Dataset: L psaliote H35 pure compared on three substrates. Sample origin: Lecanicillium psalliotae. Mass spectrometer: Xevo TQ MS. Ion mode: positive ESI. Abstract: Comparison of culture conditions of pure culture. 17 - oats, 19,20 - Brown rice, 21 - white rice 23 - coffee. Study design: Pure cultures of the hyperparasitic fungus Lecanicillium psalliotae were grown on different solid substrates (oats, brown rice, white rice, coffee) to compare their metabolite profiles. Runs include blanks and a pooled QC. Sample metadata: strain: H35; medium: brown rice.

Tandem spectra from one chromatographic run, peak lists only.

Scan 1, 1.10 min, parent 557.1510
#M/Z, I
103.0011, 12
111.0441, 15
145.0069, 54
157.0115, 10
171.0231, 49
173.0426, 11
174.9698, 23
195.0210, 13
201.0361, 15
213.0343, 57
214.0269, 20
215.9874, 8
216.9816, 14
229.8909, 11
231.0432, 100
255.0462, 27
260.0002, 13
265.8973, 11
273.0550, 38
291.0661, 40
462.1221, 11
538.1903, 10

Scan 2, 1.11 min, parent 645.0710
#M/Z, I
111.0436, 90
144.9553, 48
171.0712, 48
174.9650, 47
188.9801, 48
218.9830, 48
261.0021, 70
262.0059, 41
303.0115, 100
303.0299, 41
304.0186, 75
312.9210, 55
332.9148, 51
334.9698, 41
369.9536, 62
381.9879, 48
387.9801, 48
405.0209, 50
446.9976, 46
451.4401, 43
487.8329, 56
544.0041, 68

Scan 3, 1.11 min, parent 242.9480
#M/Z, I
127.9803, 54
144.9483, 39
156.0428, 49
158.0344, 100
162.0164, 57
180.0599, 89
183.0333, 48
187.1476, 40
191.0630, 47
199.0479, 41
200.9808, 54
201.0437, 55
201.9893, 65
202.0115, 54
203.9908, 41
205.0091, 41
206.1380, 65
210.0534, 43
214.0869, 65
224.0915, 62
225.0712, 65
226.0592, 81

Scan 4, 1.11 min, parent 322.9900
#M/Z, I
114.9491, 8
132.9589, 17
170.9708, 11
173.9705, 7
174.9671, 17
188.9810, 18
200.9805, 11
243.0024, 8
251.0506, 13
261.0049, 47
262.0082, 11
263.0090, 9
265.0383, 12
276.0091, 8
281.0228, 8
282.0082, 11
282.0413, 8
284.0162, 33
284.1048, 10
285.1007, 100
286.1073, 15
295.0433, 10

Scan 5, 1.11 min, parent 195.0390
#M/Z, I
72.9379, 8
98.9738, 6
109.0401, 4
110.0719, 6
110.9748, 4
111.9847, 8
113.9413, 6
113.9641, 18
114.9477, 20
132.9576, 4
136.0615, 3
136.9510, 4
138.0186, 5
138.0660, 100
139.0693, 5
140.9541, 5
155.9731, 32
158.9972, 3
173.0119, 4
176.0371, 5
176.0476, 7
178.0735, 20

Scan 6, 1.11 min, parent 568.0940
#M/Z, I
111.0405, 30
111.0469, 32
131.9508, 53
157.9682, 43
173.9600, 100
174.9607, 39
174.9718, 33
188.9846, 41
199.9725, 40
200.9848, 29
215.9756, 52
216.9852, 28
241.9876, 29
245.9887, 31
259.9998, 45
261.0049, 65
285.0965, 30
300.0207, 29
302.0144, 33
303.0161, 98
320.0161, 41
329.3971, 33

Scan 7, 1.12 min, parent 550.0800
#M/Z, I
109.0499, 5
171.0634, 5
196.9733, 4
200.9812, 9
272.1205, 6
273.1158, 100
274.1121, 7
274.1256, 17
276.9730, 6
285.1040, 6
289.0773, 6
302.0063, 5
303.0156, 15
346.0196, 6
373.8110, 4
413.0346, 9
464.0163, 5
475.0768, 6
489.0432, 4
492.0439, 5
492.1242, 6
512.0425, 5

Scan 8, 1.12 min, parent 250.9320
#M/Z, I
126.9852, 44
136.0593, 95
136.0700, 72
143.9609, 49
150.9424, 45
158.9761, 68
164.9404, 49
168.9732, 77
168.9958, 50
170.9768, 55
193.9044, 69
211.0018, 46
212.0397, 62
212.9711, 51
212.9944, 100
213.0078, 68
213.0274, 93
213.0443, 63
213.0611, 44
236.0541, 57
237.2270, 50
240.1362, 55

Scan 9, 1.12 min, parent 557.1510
#M/Z, I
145.0124, 49
169.0122, 26
171.0249, 72
185.0443, 26
201.0313, 44
213.0336, 100
231.0467, 79
231.0877, 51
255.0538, 51
261.0016, 27
273.0544, 33
291.0670, 31
300.9914, 28
305.9674, 26
329.9920, 29
347.0833, 45
373.9232, 25
491.1835, 32
513.4126, 33
516.9150, 49
519.0290, 29
538.0281, 26

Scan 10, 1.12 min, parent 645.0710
#M/Z, I
81.0325, 24
171.0653, 25
188.9884, 30
224.9836, 18
227.8996, 17
230.9949, 29
231.9951, 21
242.9968, 16
260.9654, 15
261.0099, 19
303.0174, 100
305.0565, 17
330.9808, 16
335.1754, 20
338.9301, 19
393.0397, 25
425.5078, 20
478.7348, 22
509.4079, 22
525.9974, 17
530.0450, 15
627.0630, 16

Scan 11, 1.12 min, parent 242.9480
#M/Z, I
105.0005, 33
143.0026, 34
153.0210, 43
156.1687, 28
172.9892, 31
180.0623, 100
184.9920, 51
185.0083, 43
199.0060, 26
200.0022, 36
200.9585, 25
201.0957, 25
202.0158, 64
202.9900, 89
203.0144, 46
203.0765, 25
204.0139, 39
204.9978, 37
205.0106, 27
209.0075, 25
210.9991, 27
219.9657, 27

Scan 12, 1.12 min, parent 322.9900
#M/Z, I
132.9605, 18
146.9717, 13
167.0377, 14
188.9835, 11
193.9769, 10
201.8604, 9
209.0371, 7
211.0237, 9
216.9772, 10
221.9599, 8
251.0530, 20
261.0085, 16
261.0381, 7
263.0076, 10
276.0019, 10
277.0363, 12
281.0283, 8
282.0372, 8
284.0170, 30
284.0339, 8
285.1022, 100
295.0538, 12

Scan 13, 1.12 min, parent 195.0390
#M/Z, I
69.0446, 5
70.0654, 4
72.9379, 8
110.0707, 7
111.9847, 4
112.9531, 4
113.9632, 10
114.9468, 7
114.9798, 5
138.0663, 100
139.0635, 5
139.0763, 5
140.9626, 3
154.9573, 4
155.9741, 14
156.9801, 4
158.9961, 4
162.0441, 5
177.0582, 3
178.0641, 6
178.0749, 13
179.0782, 6

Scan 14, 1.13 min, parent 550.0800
#M/Z, I
174.9647, 25
182.1041, 17
199.9827, 21
230.9950, 28
255.1085, 15
258.9907, 17
266.9280, 15
272.1079, 14
273.1168, 100
285.0993, 24
295.9587, 17
303.0179, 22
333.2527, 15
366.9619, 15
401.0093, 16
408.7245, 24
444.9879, 14
454.7315, 16
487.0067, 14
490.0445, 24
491.0593, 25
491.9443, 20

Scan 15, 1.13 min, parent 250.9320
#M/Z, I
108.9632, 41
124.1179, 33
136.0712, 44
138.9799, 44
154.0730, 39
167.9716, 41
168.9557, 66
179.0871, 55
191.0329, 33
192.9789, 71
208.0935, 34
209.0990, 50
209.9887, 33
211.0004, 41
211.9852, 41
212.0013, 49
212.0169, 100
212.9829, 69
213.0365, 69
213.9759, 41
214.0649, 64
223.0794, 43

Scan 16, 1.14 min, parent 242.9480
#M/Z, I
127.9797, 22
129.9608, 20
140.9623, 20
141.0482, 21
152.9982, 25
158.0556, 21
161.9783, 20
162.9815, 40
179.0961, 21
180.0641, 100
195.0090, 27
197.0957, 21
198.1206, 27
198.9995, 22
205.0699, 20
207.2030, 31
208.0615, 22
210.9922, 28
224.0965, 60
225.0968, 32
228.0190, 21
237.9761, 27

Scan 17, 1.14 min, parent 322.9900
#M/Z, I
116.0457, 9
146.9723, 8
151.9980, 7
167.0365, 13
168.8636, 8
170.9781, 14
194.9772, 9
195.9678, 8
209.0394, 7
211.0238, 9
225.9924, 9
226.8784, 11
235.0637, 9
241.8997, 8
241.9911, 8
251.0516, 24
252.0580, 7
261.0018, 10
273.0368, 8
283.0440, 8
284.0993, 21
285.1014, 100

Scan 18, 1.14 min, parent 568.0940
#M/Z, I
136.0658, 56
173.9677, 33
212.9948, 34
261.0003, 100
289.9753, 34
328.9894, 59
333.9963, 42
341.0162, 37
347.9983, 51
359.9743, 71
383.1412, 36
397.4637, 34
401.1488, 35
404.0132, 67
410.4136, 37
430.9503, 39
449.0283, 36
449.0605, 34
473.9888, 37
491.0167, 48
505.0104, 89
549.0126, 50

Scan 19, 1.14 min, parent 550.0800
#M/Z, I
237.9823, 36
266.0116, 37
273.1160, 100
285.1006, 69
290.9579, 40
304.0129, 33
328.9793, 42
328.9954, 30
341.1558, 36
346.9792, 43
386.9626, 31
402.9338, 36
405.0185, 38
413.0142, 40
413.0337, 36
420.3593, 30
445.8972, 35
446.9053, 34
473.0442, 46
492.0071, 37
518.1966, 44
534.0261, 30

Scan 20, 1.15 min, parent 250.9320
#M/Z, I
125.0957, 53
126.0519, 33
128.0450, 27
136.0618, 100
139.0428, 29
140.9654, 33
152.9847, 37
167.0148, 38
181.9485, 32
192.9785, 31
195.9492, 28
199.0035, 26
211.9925, 38
212.0087, 33
212.9758, 30
213.0194, 37
213.0565, 65
225.8666, 41
232.0117, 26
232.0712, 47
234.0998, 31
236.0355, 30

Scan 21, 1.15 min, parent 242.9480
#M/Z, I
81.0719, 25
143.9697, 29
146.0175, 61
150.9689, 48
151.9755, 30
155.9919, 30
180.0630, 100
180.0903, 34
181.0641, 34
181.1089, 31
184.0322, 41
199.9807, 64
200.0033, 49
200.9991, 34
202.9794, 31
203.9958, 27
205.0075, 36
205.0937, 30
205.1925, 27
210.0369, 40
229.0029, 32
229.0602, 60

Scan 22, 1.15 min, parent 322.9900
#M/Z, I
167.0336, 14
181.0052, 8
183.0312, 6
193.9789, 7
195.0692, 8
212.9729, 6
216.9810, 8
221.0452, 8
245.0750, 6
249.0430, 9
251.0497, 6
252.0605, 10
261.0439, 10
277.0357, 6
277.2016, 6
278.9803, 7
282.0276, 6
284.0925, 6
285.1036, 100
295.0413, 10
305.0225, 5
306.0595, 6

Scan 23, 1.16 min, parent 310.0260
#M/Z, I
136.0622, 100
152.0459, 4
162.0796, 7
180.0429, 18
180.0879, 90
181.0921, 12
182.9649, 7
183.9662, 3
190.0636, 5
207.0280, 14
226.9603, 6
236.0693, 21
246.0529, 4
264.0626, 84
265.0664, 11
269.0915, 4
274.0473, 11
275.0556, 15
292.0587, 43
292.0859, 3
293.0195, 3
293.0625, 6

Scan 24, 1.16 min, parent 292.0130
#M/Z, I
136.0643, 16
146.0239, 11
147.9471, 11
165.9590, 39
180.0429, 9
188.9737, 35
191.0309, 14
206.9840, 100
207.0236, 12
207.0336, 9
208.0446, 11
232.9637, 20
245.0486, 13
246.0794, 11
250.9779, 35
252.1064, 13
253.0271, 10
263.0527, 17
264.0599, 30
274.0453, 13
275.0560, 92
276.0592, 14

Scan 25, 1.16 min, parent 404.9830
#M/Z, I
120.0029, 54
185.9695, 40
198.9976, 33
199.9965, 30
203.9855, 30
217.9801, 52
227.0186, 43
229.9662, 55
231.9725, 42
254.9617, 40
276.9763, 35
278.9653, 32
287.9881, 33
300.0095, 33
312.0204, 49
315.9857, 34
319.9740, 100
321.0183, 65
342.0406, 30
345.0146, 73
349.0193, 40
385.9986, 30

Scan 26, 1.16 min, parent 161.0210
#M/Z, I
78.0429, 17
94.0379, 31
105.0752, 12
113.9635, 14
114.0041, 20
116.0468, 68
119.0399, 54
122.9711, 12
123.9570, 26
130.0646, 26
132.0802, 23
132.0970, 14
133.0227, 26
134.0613, 18
135.0417, 16
138.9815, 15
141.9935, 45
143.0576, 13
144.0462, 100
145.0448, 67
146.0273, 24
147.0300, 13

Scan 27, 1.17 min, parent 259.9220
#M/Z, I
128.9429, 71
131.9753, 68
143.9547, 74
158.0465, 100
173.9632, 62
173.9761, 70
174.0261, 86
177.9877, 97
187.1540, 52
198.9756, 62
199.0776, 59
203.9836, 64
218.0119, 56
219.0155, 89
219.0337, 76
221.0442, 68
222.0292, 50
223.0278, 55
225.8689, 55
233.0496, 51
241.0886, 72
245.0495, 82

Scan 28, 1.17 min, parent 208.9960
#M/Z, I
70.9606, 4
93.0371, 3
96.9593, 3
100.9588, 2
126.0681, 2
126.9499, 4
128.9333, 4
129.9380, 3
133.0316, 4
135.0470, 5
148.0589, 3
164.0407, 2
165.0521, 4
167.9780, 3
169.0074, 3
169.9936, 3
180.0652, 3
191.0338, 100
192.0393, 7
192.0530, 2
194.0335, 7
194.0791, 2

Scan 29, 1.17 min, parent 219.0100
#M/Z, I
72.0817, 13
115.9880, 11
131.0879, 13
140.0037, 12
140.9611, 45
141.0107, 100
146.0689, 21
150.9695, 12
158.0811, 38
159.0217, 13
173.0657, 11
177.0399, 11
177.1568, 17
178.1028, 17
179.9970, 27
180.9830, 17
181.9899, 59
191.0712, 14
193.0597, 15
201.0158, 18
201.0470, 78
202.0133, 16

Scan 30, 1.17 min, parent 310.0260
#M/Z, I
136.0616, 91
152.0451, 9
162.0784, 7
164.9505, 6
180.0430, 20
180.0890, 100
181.0898, 5
182.9608, 10
191.0341, 6
207.0292, 11
207.0585, 4
208.0398, 8
221.0472, 7
236.0703, 12
246.0528, 7
247.0590, 5
264.0630, 86
265.0685, 17
274.0472, 8
275.0538, 10
292.0587, 42
293.0627, 7

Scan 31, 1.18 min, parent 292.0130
#M/Z, I
165.9584, 66
183.9712, 10
188.9720, 37
191.0340, 10
206.9856, 85
207.0302, 11
207.9861, 12
209.9509, 10
219.0677, 10
232.9661, 34
236.0598, 18
246.0764, 14
247.0590, 19
249.9801, 9
250.9740, 54
251.9760, 12
252.9845, 10
263.0605, 17
264.0547, 22
264.0670, 18
275.0537, 100
276.0600, 21

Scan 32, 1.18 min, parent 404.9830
#M/Z, I
136.0596, 38
172.9756, 41
183.0086, 49
217.0489, 44
246.9805, 40
248.9931, 39
263.9505, 45
291.0552, 48
293.2256, 63
301.9970, 61
317.0258, 45
319.0602, 42
319.9685, 96
321.0158, 42
321.0306, 48
345.0267, 100
346.9766, 58
363.0409, 53
363.9557, 58
363.9737, 77
367.1841, 40
368.0142, 42

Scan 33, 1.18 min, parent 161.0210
#M/Z, I
91.0557, 13
92.0509, 18
95.0883, 12
97.9706, 22
106.0730, 13
113.9664, 23
118.0774, 30
120.0563, 13
122.9699, 39
123.0463, 27
125.0264, 12
130.0602, 21
134.0577, 34
136.0678, 13
138.9806, 14
141.9959, 23
142.0697, 17
142.9142, 29
144.0443, 100
145.0434, 43
145.0603, 21
159.0849, 17

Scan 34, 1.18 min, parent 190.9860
#M/Z, I
79.0554, 5
83.0124, 7
108.9729, 7
110.9558, 7
114.0381, 5
125.0725, 7
132.0424, 5
135.0434, 7
135.0590, 5
137.0646, 5
138.0653, 100
143.9465, 6
149.0232, 24
150.0727, 87
151.0216, 11
151.0761, 15
151.0929, 6
160.0393, 6
163.0420, 10
176.0416, 4
177.0267, 7
177.0440, 5

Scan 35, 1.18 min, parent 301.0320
#M/Z, I
102.0948, 39
172.8645, 34
185.9702, 52
191.0046, 28
197.9627, 38
215.8588, 41
215.9774, 100
217.8607, 30
218.8650, 33
232.0685, 36
240.9381, 37
257.2222, 55
259.0016, 52
259.0185, 29
259.0885, 41
259.9615, 94
260.9639, 49
260.9740, 66
261.0382, 44
261.9566, 52
261.9747, 58
282.0512, 28

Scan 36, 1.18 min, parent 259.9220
#M/Z, I
88.9167, 44
140.9664, 58
163.0052, 44
173.9688, 70
174.0215, 59
176.9281, 53
177.9634, 100
178.9682, 46
180.9634, 78
186.9715, 55
190.9437, 47
192.0437, 81
197.9889, 49
207.0158, 59
207.9805, 82
217.0517, 52
218.0104, 65
219.0251, 56
225.9797, 65
234.9958, 46
245.0447, 72
245.2258, 52

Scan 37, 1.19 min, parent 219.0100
#M/Z, I
95.9716, 33
105.0134, 20
117.0560, 18
124.0757, 44
136.0436, 39
137.0275, 20
140.9651, 17
141.0135, 77
152.0609, 21
152.1602, 20
158.0802, 52
158.9895, 19
159.0223, 76
161.9800, 40
180.9772, 18
181.9958, 30
190.0652, 21
201.0471, 100
202.0740, 18
204.0313, 26
207.0313, 23
213.0062, 19

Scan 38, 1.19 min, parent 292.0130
#M/Z, I
136.0739, 8
147.9474, 15
165.9579, 44
167.9633, 9
180.0405, 12
188.9728, 40
189.0556, 11
191.0331, 14
206.9841, 100
207.0315, 15
207.9859, 8
232.9627, 31
236.0659, 13
245.0445, 14
246.0511, 9
247.0574, 17
250.9749, 53
252.1078, 9
252.9918, 7
264.0619, 55
275.0523, 71
276.0558, 12

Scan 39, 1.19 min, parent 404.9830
#M/Z, I
202.9981, 20
229.9738, 32
236.0012, 17
240.9866, 19
252.9735, 34
262.9841, 21
273.9734, 26
275.0618, 18
296.9820, 19
301.9588, 68
318.9833, 22
319.9737, 100
345.0187, 40
345.9518, 42
347.0211, 17
348.9902, 29
349.0221, 31
356.9496, 17
363.9688, 85
365.9987, 17
367.0174, 26
389.0564, 26

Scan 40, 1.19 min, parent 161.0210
#M/Z, I
70.9814, 34
78.0434, 12
85.0073, 13
96.9658, 15
97.9742, 18
104.0510, 24
111.9885, 23
116.0441, 20
116.0590, 31
121.0532, 11
122.9679, 26
124.9006, 15
130.0719, 11
133.1018, 48
135.0483, 25
138.9921, 12
141.9965, 81
142.0632, 26
144.0449, 100
145.0403, 34
145.0543, 13
146.0751, 11

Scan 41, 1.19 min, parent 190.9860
#M/Z, I
98.9751, 5
107.1285, 5
109.0996, 10
111.9668, 6
126.9482, 5
135.0474, 8
138.0650, 100
146.0596, 5
148.0348, 9
149.0231, 19
150.0469, 7
150.0724, 83
151.0749, 6
152.0292, 9
152.0744, 5
160.0004, 7
163.0433, 10
172.0633, 8
174.0291, 10
175.1473, 9
176.0336, 8
180.0365, 6

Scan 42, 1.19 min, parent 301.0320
#M/Z, I
102.0924, 57
142.0270, 47
144.9950, 32
159.1139, 35
172.8591, 41
174.9670, 30
185.9631, 39
186.9317, 30
212.9886, 35
215.9761, 100
216.9834, 42
217.8533, 34
218.8683, 42
238.0287, 29
243.9624, 34
258.9976, 61
259.9658, 71
260.0509, 33
261.9690, 36
275.0531, 44
283.1086, 42
285.1066, 44

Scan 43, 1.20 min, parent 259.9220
#M/Z, I
119.0526, 52
144.9928, 42
153.8833, 42
164.0054, 41
172.0054, 100
173.9625, 76
173.9769, 47
176.9343, 71
176.9614, 52
179.9898, 54
184.0617, 79
192.0852, 45
214.9960, 49
218.0102, 92
219.9929, 45
221.0049, 55
221.9742, 49
221.9867, 51
222.0405, 43
222.9817, 47
245.0486, 42
245.2323, 50

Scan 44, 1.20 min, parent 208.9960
#M/Z, I
107.0468, 3
124.0509, 3
126.9494, 5
134.0602, 2
135.0398, 6
137.0587, 4
138.9557, 3
146.9701, 3
152.0309, 2
152.0691, 3
163.0375, 6
165.0535, 3
166.9649, 3
167.0350, 3
167.9688, 2
169.9846, 7
171.0196, 4
173.0205, 3
191.0334, 100
191.0664, 2
192.0375, 16
192.0755, 3

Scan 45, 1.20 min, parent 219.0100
#M/Z, I
95.9722, 26
133.9916, 13
138.9568, 13
139.0405, 15
140.9663, 29
141.0102, 69
152.9798, 10
155.0594, 11
158.0235, 11
158.0709, 15
159.0240, 15
173.0480, 21
178.1194, 15
181.9929, 44
185.1223, 10
190.0429, 14
191.0301, 11
201.0470, 100
201.0676, 10
202.0020, 11
202.0534, 24
204.0869, 11

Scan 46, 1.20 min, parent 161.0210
#M/Z, I
80.0479, 30
101.0622, 21
105.0370, 13
116.0445, 18
116.0524, 20
117.0494, 10
119.0293, 25
120.9726, 12
125.9790, 17
127.9556, 23
130.0631, 12
131.0654, 14
135.0714, 25
137.0946, 14
138.9869, 15
141.9947, 100
142.0244, 13
143.9988, 15
144.0432, 89
144.0852, 13
145.0586, 12
146.0548, 32

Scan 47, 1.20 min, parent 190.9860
#M/Z, I
95.0531, 10
110.0725, 35
116.9638, 12
121.9944, 10
122.9657, 9
125.0684, 12
126.0602, 8
135.0424, 26
138.0663, 100
146.9725, 11
149.0506, 22
150.0214, 13
150.0469, 16
150.0748, 98
150.9291, 14
150.9551, 10
151.0241, 10
152.0198, 16
163.0557, 8
171.0271, 10
176.0205, 9
177.0445, 9

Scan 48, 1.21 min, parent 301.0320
#M/Z, I
102.0920, 75
113.9783, 84
124.9901, 51
172.8617, 81
178.0804, 63
181.8653, 56
185.9725, 76
201.9668, 66
217.9617, 50
217.9724, 63
217.9903, 100
220.0084, 65
222.9619, 88
230.9662, 60
258.9902, 49
259.9717, 76
260.9958, 79
263.9640, 65
267.0019, 50
268.9784, 52
278.9326, 78
284.0587, 60

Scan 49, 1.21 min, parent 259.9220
#M/Z, I
77.0381, 23
123.0499, 25
131.9469, 26
132.9695, 43
144.9625, 22
157.0071, 23
158.9724, 25
173.9620, 25
173.9739, 32
174.0004, 100
178.0000, 24
180.9909, 25
183.0166, 31
198.0709, 26
207.0281, 41
219.0307, 37
219.9949, 33
220.9971, 33
221.9807, 31
223.0201, 47
231.0826, 28
235.0679, 27

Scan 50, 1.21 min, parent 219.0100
#M/Z, I
87.0507, 14
95.9730, 26
136.9835, 17
138.0304, 14
139.9759, 35
140.9598, 13
141.0092, 58
149.0586, 19
158.0811, 32
159.0245, 25
173.9720, 12
176.0389, 33
177.1226, 20
178.0809, 23
179.0927, 17
179.1138, 13
181.9889, 12
201.0490, 100
201.0665, 15
202.0506, 64
204.0886, 26
207.0340, 17

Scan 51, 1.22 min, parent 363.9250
#M/Z, I
152.0234, 46
158.9746, 47
174.9708, 100
181.0045, 48
194.9770, 94
211.0032, 57
216.9767, 71
232.9756, 86
242.9285, 61
254.9968, 77
267.3085, 48
275.9975, 77
276.9910, 49
317.0002, 58
317.0238, 47
319.1978, 47
322.2007, 52
323.0106, 56
323.0388, 45
323.9796, 81
324.0390, 51
325.1406, 56

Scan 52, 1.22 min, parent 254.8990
#M/Z, I
110.0696, 43
112.9686, 45
129.9955, 58
131.9782, 47
153.0387, 48
164.9522, 77
169.0127, 77
170.9745, 77
179.9444, 42
179.9808, 42
193.0002, 52
197.9943, 51
198.0195, 71
215.0072, 41
217.9548, 68
218.0154, 52
222.0087, 52
222.9832, 100
236.0540, 46
237.0604, 45
238.0690, 67
238.0802, 51

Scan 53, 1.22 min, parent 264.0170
#M/Z, I
136.0623, 100
151.9217, 6
151.9845, 5
152.0487, 6
177.0384, 5
177.9516, 9
180.9553, 8
180.9854, 7
181.9574, 6
181.9971, 6
182.9674, 5
182.9797, 8
190.0670, 7
207.9809, 10
208.0401, 7
208.0686, 5
218.0558, 5
223.1596, 6
224.0285, 7
225.9866, 7
245.0621, 5
246.0536, 8

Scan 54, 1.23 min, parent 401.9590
#M/Z, I
138.0199, 46
209.9467, 18
229.9785, 38
237.0027, 23
257.9731, 18
288.9825, 21
294.1385, 20
295.9488, 20
301.9577, 85
313.0089, 20
315.9799, 23
318.9948, 18
319.9735, 100
344.9846, 31
345.0231, 25
345.9530, 26
355.9769, 39
360.0274, 31
360.0613, 20
363.9507, 23
363.9681, 39
395.9687, 22

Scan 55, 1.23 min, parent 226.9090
#M/Z, I
97.9672, 11
141.0194, 9
141.9577, 10
141.9973, 17
142.9092, 9
145.9300, 12
150.0532, 9
163.0861, 24
164.0900, 100
164.9690, 14
165.0958, 9
167.0107, 12
172.1046, 11
175.0135, 11
184.9983, 20
185.0329, 9
185.0977, 13
185.9827, 11
186.9635, 9
188.0520, 9
194.0830, 14
212.0528, 9

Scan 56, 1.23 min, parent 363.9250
#M/Z, I
170.9737, 44
187.9962, 49
200.9825, 52
200.9969, 56
207.0202, 64
216.9878, 45
237.0424, 61
251.0791, 55
275.9974, 59
276.9671, 63
279.0312, 71
281.1139, 83
282.0013, 59
283.1170, 56
283.1348, 74
317.0203, 56
321.0201, 51
323.1348, 52
324.9823, 48
325.1447, 45
326.9774, 100
349.0168, 45

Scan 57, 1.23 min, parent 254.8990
#M/Z, I
95.0506, 68
100.0242, 50
112.9719, 53
113.9604, 100
145.9678, 76
149.0423, 58
164.9473, 55
168.9678, 54
168.9973, 64
170.9756, 91
175.9781, 55
184.9825, 65
197.9517, 71
199.9863, 52
204.0806, 71
212.9891, 85
213.0448, 75
215.0151, 67
215.9687, 88
217.9500, 84
225.0190, 79
238.0734, 55

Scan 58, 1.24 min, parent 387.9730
#M/Z, I
108.9741, 47
128.9781, 76
180.9895, 47
184.9655, 50
187.9775, 52
190.9611, 46
201.9533, 46
211.9964, 49
223.9835, 56
233.0020, 45
239.0377, 57
254.0343, 60
261.8797, 45
261.9827, 61
262.9259, 45
285.9406, 58
307.9631, 51
328.9564, 55
332.8918, 50
346.1653, 100
348.9902, 62
356.0511, 64

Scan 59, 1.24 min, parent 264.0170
#M/Z, I
136.0612, 100
151.9179, 5
152.0451, 14
163.1457, 8
180.0056, 5
180.9812, 6
181.9513, 6
181.9920, 13
182.9592, 5
188.0142, 7
191.0699, 6
203.0000, 5
207.0588, 5
217.0519, 8
219.0222, 7
221.0392, 13
221.9797, 6
222.9838, 7
235.0602, 7
236.0656, 8
245.0418, 6
247.0451, 5

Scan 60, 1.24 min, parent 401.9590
#M/Z, I
84.0449, 32
200.9902, 55
240.0023, 32
249.0695, 29
253.0586, 63
268.9857, 30
271.0134, 31
275.0503, 29
290.0377, 39
292.9001, 50
302.9542, 52
303.0048, 37
317.0185, 46
317.9792, 57
319.9793, 100
329.9927, 42
344.9958, 30
358.0191, 59
361.9888, 37
362.0262, 38
363.8978, 50
363.9886, 32

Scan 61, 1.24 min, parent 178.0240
#M/Z, I
93.9742, 9
95.9757, 38
96.9354, 16
96.9616, 76
98.9620, 100
109.9718, 10
116.9697, 10
121.0443, 8
128.9522, 17
130.9841, 9
132.9811, 8
136.0663, 18
137.9886, 48
139.9871, 52
140.9577, 13
153.1040, 10
159.0171, 17
159.0394, 7
161.0428, 12
162.0791, 33
163.0603, 9
164.0909, 8

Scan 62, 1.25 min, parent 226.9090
#M/Z, I
90.9484, 8
97.9679, 8
137.0674, 14
141.9966, 18
146.0785, 10
148.9099, 8
162.0069, 9
163.0897, 6
164.0890, 100
165.0984, 13
167.0361, 6
167.0560, 11
186.0008, 7
188.0134, 7
188.0297, 7
188.9886, 8
194.0511, 9
194.0734, 9
201.0493, 9
208.0968, 16
211.0744, 10
213.0451, 6

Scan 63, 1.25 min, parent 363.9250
#M/Z, I
158.9755, 50
206.0441, 31
215.8720, 33
215.9760, 60
232.8775, 32
232.9753, 42
246.8583, 41
258.9637, 35
276.0020, 43
276.9650, 36
281.0106, 35
281.1060, 64
281.1227, 40
283.8762, 34
300.9664, 100
301.9187, 33
321.0083, 33
323.0269, 34
323.9172, 36
325.1447, 44
345.0269, 41
347.0393, 47
